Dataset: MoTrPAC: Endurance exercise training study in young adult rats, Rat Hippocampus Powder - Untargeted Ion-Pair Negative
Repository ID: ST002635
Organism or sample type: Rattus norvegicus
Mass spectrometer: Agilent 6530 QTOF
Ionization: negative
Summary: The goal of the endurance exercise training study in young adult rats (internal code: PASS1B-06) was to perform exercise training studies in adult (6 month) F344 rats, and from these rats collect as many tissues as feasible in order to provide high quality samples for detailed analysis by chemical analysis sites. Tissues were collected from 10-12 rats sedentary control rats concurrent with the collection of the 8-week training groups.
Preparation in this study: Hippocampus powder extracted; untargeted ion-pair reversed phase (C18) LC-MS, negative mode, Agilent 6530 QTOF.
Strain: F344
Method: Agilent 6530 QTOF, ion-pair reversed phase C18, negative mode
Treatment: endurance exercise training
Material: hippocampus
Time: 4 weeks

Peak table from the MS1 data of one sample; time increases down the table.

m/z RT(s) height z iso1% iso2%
533.035 123 1.4e3 - - -
416.974 123 1.2e3 - - -
572.964 123 1.2e3 - - -
672.940 123 1.1e3 - - -
403.020 123 1.1e3 - - -
496.978 124 1.8e3 - - -
474.969 124 1.8e3 - - -
638.975 124 1.7e3 - - -
654.963 124 1.7e3 - - -
561.004 124 1.3e3 - - -
392.965 124 1.2e3 - - -
463.013 125 2.6e3 - - -
456.999 125 1.7e3 - - -
674.947 125 1.7e3 - - -
220.010 125 1.7e3 - - -
720.974 125 1.4e3 - - -
632.957 125 1.2e3 - - -
250.972 125 1.1e3 - - -
556.972 126 2.5e3 - - -
558.967 126 1.2e3 - - -
1038.934 128 1.9e3 - - -
420.058 129 1.9e3 - - -
442.039 129 1.2e3 - - -
383.125 130 1.9e3 - - -
152.030 130 1.6e3 - - -
644.211 130 1.1e3 - - -
333.143 131 2.8e3 - - -
530.184 131 2.0e3 - - -
568.225 131 1.8e3 - - -
580.166 131 1.5e3 - - -
513.116 131 1.4e3 - - -
562.206 132 2.3e3 - - -
415.147 132 2.3e3 - - -
486.221 132 2.1e3 - - -
250.952 132 1.5e3 - - -
547.150 132 1.4e3 - - -
194.906 132 1.3e3 - - -
620.117 132 1.1e3 - - -
236.003 133 2.0e3 - - -
480.203 133 1.9e3 - - -
612.190 133 1.6e3 - - -
436.244 133 1.2e3 - - -
325.041 133 1.2e3 - - -
339.163 133 1.2e3 - - -
617.113 133 1.1e3 - - -
427.101 133 1.1e3 - - -
491.133 134 2.4e3 1 33 -
409.129 134 2.3e3 - - -
464.037 134 1.3e3 - - -
595.118 134 1.1e3 - - -
529.176 135 2.6e3 - - -
470.057 135 2.3e3 - - -
497.151 135 2.2e3 - - -
458.104 135 1.5e3 - - -
294.096 135 1.3e3 - - -
528.068 136 1.7e3 - - -
456.997 136 1.5e3 - - -
610.074 136 1.4e3 - - -
634.064 137 1.8e3 - - -
381.009 137 1.7e3 - - -
638.977 137 1.3e3 - - -
554.055 137 1.2e3 - - -
452.083 138 3.1e3 - - -
99.926 138 2.1e3 - - -
628.043 138 2.0e3 - - -
546.042 138 2.0e3 - - -
446.067 138 1.9e3 - - -
611.174 138 1.6e3 - - -
424.136 139 3.0e3 - - -
534.083 139 2.5e3 - - -
698.092 139 1.2e3 - - -
605.159 140 3.0e3 - - -
288.077 140 2.2e3 - - -
543.124 140 1.7e3 - - -
617.112 140 1.6e3 - - -
550.055 140 1.2e3 - - -
629.150 140 1.1e3 - - -
760.155 140 1.1e3 - - -
621.132 140 1.1e3 - - -
612.200 141 2.9e3 - - -
212.090 141 2.6e3 - - -
699.107 141 1.8e3 - - -
412.112 141 1.7e3 - - -
453.192 141 1.6e3 - - -
124.008 141 1.5e3 - - -
536.218 141 1.5e3 - - -
465.146 141 1.4e3 - - -
687.160 141 1.3e3 - - -
682.253 141 1.2e3 - - -
625.129 141 1.1e3 - - -
653.202 141 1.1e3 - - -
523.157 142 3.6e3 - - -
594.230 142 3.5e3 - - -
714.246 142 2.9e3 - - -
541.129 142 2.7e3 - - -
583.301 142 2.7e3 - - -
665.303 142 2.4e3 - - -
671.324 142 2.1e3 - - -
388.053 142 2.1e3 - - -
649.194 142 2.0e3 - - -
716.243 142 1.9e3 - - -
565.182 142 1.9e3 - - -
377.123 142 1.8e3 - - -
776.207 142 1.8e3 - - -
601.270 142 1.6e3 - - -
215.065 142 1.5e3 - - -
796.250 142 1.5e3 - - -
688.186 142 1.4e3 - - -
588.112 142 1.3e3 - - -
528.194 142 1.2e3 - - -
569.092 142 1.2e3 - - -
787.139 142 1.1e3 - - -
478.142 143 5.1e3 1 35 -
359.150 143 4.6e3 - - -
441.154 143 4.5e3 - - -
518.245 143 4.5e3 - - -
130.945 143 4.2e3 - - -
365.169 143 3.8e3 - - -
702.294 143 3.8e3 1 25 -
430.077 143 3.7e3 1 26 62
130.087 143 3.4e3 - - -
567.190 143 3.3e3 - - -
643.174 143 3.2e3 1 39 45
589.320 143 3.2e3 - - -
558.163 143 3.1e3 - - -
289.185 143 3.0e3 - - -
459.125 143 2.9e3 - - -
442.262 143 2.8e3 - - -
696.274 143 2.8e3 1 39 -
600.250 143 2.7e3 - - -
694.205 143 2.5e3 - - -
530.198 143 2.1e3 - - -
494.110 143 2.1e3 - - -
720.266 143 2.0e3 - - -
110.025 143 2.0e3 - - -
200.057 143 1.9e3 - - -
535.110 143 1.8e3 - - -
111.021 143 1.7e3 - - -
454.215 143 1.6e3 - - -
676.235 143 1.6e3 - - -
595.338 143 1.6e3 - - -
564.180 143 1.5e3 - - -
683.274 143 1.5e3 - - -
708.311 143 1.5e3 - - -
583.156 143 1.5e3 - - -
770.188 143 1.3e3 - - -
571.201 143 1.3e3 - - -
569.188 143 1.3e3 - - -
849.353 143 1.3e3 - - -
606.180 143 1.3e3 - - -
689.296 143 1.2e3 - - -
588.211 143 1.2e3 - - -
807.175 143 1.1e3 - - -
867.320 143 1.1e3 - - -
707.117 143 1.1e3 - - -
512.226 144 4.7e3 1 29 -
402.159 144 3.8e3 - - -
447.172 144 3.6e3 - - -
647.182 144 2.6e3 - - -
555.235 144 2.6e3 - - -
543.200 144 2.2e3 - - -
701.091 144 2.0e3 - - -
379.174 144 1.8e3 - - -
448.193 144 1.8e3 - - -
765.279 144 1.6e3 - - -
778.279 144 1.6e3 - - -
784.293 144 1.5e3 - - -
524.265 144 1.5e3 - - -
855.368 144 1.5e3 - - -
659.139 144 1.4e3 - - -
115.921 144 1.3e3 - - -
517.139 144 1.2e3 - - -
738.177 144 1.2e3 - - -
625.202 145 4.6e3 1 30 -
512.080 145 3.2e3 1 28 45
631.220 145 3.1e3 1 37 -
117.929 145 2.5e3 - - -
662.188 145 2.3e3 - - -
572.102 145 2.2e3 - - -
490.098 145 2.0e3 - - -
576.157 145 1.9e3 - - -
707.205 145 1.7e3 - - -
683.116 145 1.7e3 - - -
665.160 145 1.5e3 - - -
637.239 145 1.4e3 - - -
100.933 145 1.3e3 - - -
588.066 146 1.8e3 - - -
699.116 146 1.5e3 - - -
656.173 146 1.5e3 - - -
599.142 146 1.4e3 - - -
518.099 146 1.4e3 - - -
705.135 146 1.3e3 - - -
744.187 146 1.3e3 - - -
676.136 146 1.2e3 - - -
696.124 146 1.2e3 - - -
809.250 146 1.1e3 - - -
472.125 147 4.1e3 - - -
509.114 147 3.5e3 - - -
132.924 147 2.4e3 - - -
623.133 147 2.2e3 - - -
540.044 147 2.1e3 - - -
574.091 147 1.2e3 - - -
540.103 147 1.2e3 - - -
606.034 147 1.1e3 - - -
698.098 147 1.1e3 - - -
554.128 148 4.1e3 - - -
576.111 148 3.0e3 - - -
543.050 148 2.9e3 1 31 -
552.058 148 2.2e3 - - -
560.148 148 2.0e3 - - -
710.040 148 1.8e3 - - -
376.098 148 1.7e3 - - -
500.125 148 1.6e3 - - -
548.040 148 1.4e3 - - -
725.174 148 1.3e3 - - -
582.128 148 1.1e3 - - -
325.066 149 3.1e3 - - -
505.036 149 2.8e3 - - -
536.058 149 2.7e3 - - -
370.080 149 2.5e3 - - -
982.019 149 1.8e3 - - -
585.101 149 1.7e3 - - -
616.079 149 1.6e3 - - -
591.115 149 1.4e3 - - -
692.070 149 1.4e3 - - -
401.051 150 3.7e3 - - -
441.007 150 3.6e3 - - -
483.056 150 1.5e3 - - -
407.068 150 1.4e3 - - -
423.034 151 2.8e3 - - -
134.047 151 2.1e3 - - -
523.009 151 1.9e3 - - -
443.002 151 1.8e3 - - -
516.992 151 1.6e3 - - -
347.047 151 1.4e3 - - -
525.003 151 1.3e3 - - -
1037.931 152 4.6e3 - - -
538.987 152 2.2e3 - - -
620.996 152 1.8e3 - - -
374.993 152 1.6e3 - - -
634.057 152 1.4e3 - - -
429.051 152 1.4e3 - - -
792.048 152 1.4e3 - - -
1079.940 152 1.3e3 - - -
531.983 152 1.2e3 - - -
216.854 153 3.1e3 - - -
658.946 153 1.7e3 - - -
540.970 153 1.3e3 - - -
482.981 153 1.2e3 - - -
638.967 154 3.0e3 - - -
546.035 154 1.4e3 - - -
734.928 154 1.2e3 - - -
640.970 154 1.2e3 - - -
1039.932 154 1.1e3 - - -
670.034 154 1.1e3 - - -
217.004 155 3.8e3 - - -
558.966 155 1.8e3 - - -
680.964 155 1.5e3 - - -
738.951 155 1.2e3 - - -
674.938 155 1.2e3 - - -
686.003 155 1.1e3 - - -
545.014 156 1.8e3 - - -
516.953 156 1.7e3 - - -
381.010 156 1.6e3 - - -
703.002 156 1.4e3 - - -
656.944 156 1.3e3 - - -
714.958 156 1.3e3 - - -
556.971 157 3.7e3 - - -
463.011 157 3.1e3 - - -
474.966 157 1.9e3 - - -
576.937 157 1.7e3 - - -
574.949 157 1.6e3 - - -
398.982 157 1.5e3 - - -
732.927 157 1.2e3 - - -
534.918 157 1.2e3 - - -
638.972 158 2.4e3 1 48 -
480.985 158 2.2e3 - - -
632.957 158 1.6e3 - - -
562.988 158 1.6e3 - - -
720.972 158 1.5e3 - - -
614.926 158 1.3e3 - - -
552.885 158 1.3e3 - - -
456.996 159 1.6e3 - - -
598.955 159 1.3e3 - - -
550.890 159 1.2e3 - - -
234.976 159 1.2e3 - - -
696.928 159 1.2e3 - - -
650.929 159 1.1e3 - - -
299.007 160 1.5e3 - - -
504.997 160 1.5e3 - - -
587.001 160 1.1e3 - - -
538.996 161 2.0e3 - - -
662.987 161 1.4e3 - - -
572.942 161 1.2e3 - - -
616.923 163 1.8e3 - - -
580.983 163 1.2e3 - - -
532.924 165 1.2e3 - - -
505.003 166 1.1e3 - - -
498.983 168 1.4e3 - - -
982.993 170 1.3e3 - - -
114.934 175 1.3e3 - - -
965.996 180 1.2e3 - - -
129.061 181 1.8e3 - - -
217.855 183 1.1e3 - - -
498.983 193 1.5e3 - - -
634.883 193 1.2e3 - - -
576.937 195 1.4e3 - - -
692.916 195 1.2e3 - - -
234.975 196 1.5e3 - - -
638.971 196 1.4e3 - - -
217.003 198 2.2e3 - - -
516.957 198 1.8e3 - - -
534.919 198 1.2e3 - - -
159.940 199 1.6e3 - - -
392.965 199 1.3e3 - - -
598.954 199 1.1e3 - - -
234.978 201 1.3e3 - - -
680.960 201 1.1e3 - - -
584.934 201 1.1e3 - - -
158.939 205 4.5e3 - - -
494.935 206 1.1e3 - - -
1033.988 207 1.4e3 - - -
422.996 208 1.7e3 - - -
511.949 208 1.1e3 - - -
505.001 209 1.7e3 - - -
598.960 211 1.1e3 - - -
1079.939 212 1.1e3 - - -
353.028 215 1.9e3 - - -
537.026 215 1.3e3 - - -
243.977 217 1.6e3 - - -
368.001 217 1.4e3 - - -
184.972 218 4.0e3 - - -
181.976 218 1.4e3 - - -
213.965 218 1.1e3 - - -
478.100 219 1.5e3 - - -
98.025 221 1.9e3 - - -
165.960 221 1.6e3 - - -
332.050 223 1.4e3 - - -
185.972 223 1.2e3 - - -
267.073 224 1.5e3 - - -
293.100 225 1.8e3 - - -
349.019 225 1.8e3 1 22 41
315.081 226 4.0e3 - - -
133.924 226 1.5e3 - - -
100.934 227 4.7e3 - - -
216.962 227 2.0e3 - - -
227.961 228 4.0e3 - - -
436.108 228 1.4e3 - - -
247.972 228 1.2e3 - - -
366.999 229 5.1e3 - - -
346.012 229 1.6e3 - - -
337.063 231 1.6e3 - - -
534.018 234 1.2e3 - - -
678.064 237 1.5e3 - - -
722.027 238 1.2e3 - - -
515.045 239 2.5e3 1 48 -
700.046 239 1.8e3 1 60 -
537.028 239 1.5e3 - - -
718.019 240 1.2e3 - - -
1079.940 241 1.7e3 - - -
555.999 241 1.2e3 - - -
429.138 242 1.6e3 - - -
723.029 242 1.3e3 1 33 99
500.081 243 1.2e3 - - -
538.031 245 1.3e3 - - -
158.939 247 4.1e3 - - -
194.906 248 1.1e3 - - -
216.854 249 1.6e3 - - -
130.944 249 1.4e3 - - -
415.121 254 1.5e3 - - -
698.213 254 1.2e3 - - -
601.070 255 1.1e3 1 50 -
320.988 256 2.2e3 1 20 60
472.998 256 1.3e3 - - -
643.984 256 1.2e3 1 53 -
113.926 257 1.2e3 - - -
100.934 258 5.2e3 - - -
125.966 258 3.8e3 - - -
317.981 258 1.7e3 - - -
133.924 258 1.5e3 - - -
318.987 259 2.0e3 - - -
622.001 260 1.9e3 - - -
144.977 260 1.5e3 - - -
309.032 261 1.3e3 - - -
303.015 261 1.3e3 - - -
442.069 262 1.5e3 - - -
498.173 266 2.5e3 1 32 -
365.136 268 2.4e3 - - -
216.854 275 1.7e3 - - -
447.922 275 1.1e3 - - -
1038.935 277 1.3e3 - - -
199.852 279 1.5e3 - - -
509.121 280 1.2e3 - - -
337.026 280 1.2e3 - - -
435.966 280 1.2e3 - - -
351.133 280 1.2e3 - - -
504.040 281 1.4e3 - - -
1037.930 282 2.8e3 - - -
118.925 282 2.2e3 - - -
404.065 282 1.8e3 - - -
